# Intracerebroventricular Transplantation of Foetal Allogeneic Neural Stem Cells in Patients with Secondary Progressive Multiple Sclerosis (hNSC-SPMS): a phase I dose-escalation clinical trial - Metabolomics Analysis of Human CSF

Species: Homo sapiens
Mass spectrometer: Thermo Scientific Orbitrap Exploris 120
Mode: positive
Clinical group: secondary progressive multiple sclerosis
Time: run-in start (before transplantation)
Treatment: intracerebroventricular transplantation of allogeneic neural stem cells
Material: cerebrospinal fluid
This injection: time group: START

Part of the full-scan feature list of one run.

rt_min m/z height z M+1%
2.22 68.9935 7.1e4 - -
2.22 574.9672 6.5e4 3 53
2.22 298.3468 5.5e4 - -
2.22 573.6492 5.1e4 - -
2.22 383.2589 5.1e4 - -
2.22 560.6258 4.0e4 - -
2.22 114.0735 5.6e5 - -
2.22 781.1884 3.8e5 - -
2.22 167.0554 2.6e5 - -
2.22 149.0448 1.5e5 - -
2.22 190.0713 1.1e5 - -
2.22 585.2710 9.9e4 - -
2.22 201.1849 8.9e4 - -
2.22 795.5755 7.6e4 - -
2.22 335.2194 7.3e4 - -
2.22 189.0917 7.0e4 - -
2.22 558.6399 4.6e4 - -
2.22 190.0889 4.2e4 - -
2.23 179.1066 2.2e5 - -
2.23 250.1187 1.6e5 - -
2.23 140.0683 1.4e5 - -
2.23 90.0084 8.1e4 - -
2.23 137.1326 3.0e5 - -
2.23 305.1723 1.3e5 - -
2.23 785.4181 4.4e4 - -
2.24 99.0138 1.0e5 - -
2.24 371.2773 4.0e4 - -
2.24 323.1466 3.0e5 1 22
2.24 329.2687 1.6e5 - -
2.24 411.2719 1.3e5 1 17
2.24 209.9460 5.0e4 - -
2.24 762.9038 4.6e4 2 90
2.24 738.4126 4.6e4 - -
2.24 183.1743 4.4e4 - -
2.25 212.2009 3.4e5 - -
2.25 369.2612 2.9e5 1 21
2.25 353.2299 1.8e5 1 22
2.25 451.2093 1.2e5 - -
2.25 163.0978 1.2e5 - -
2.25 278.2091 8.0e4 - -
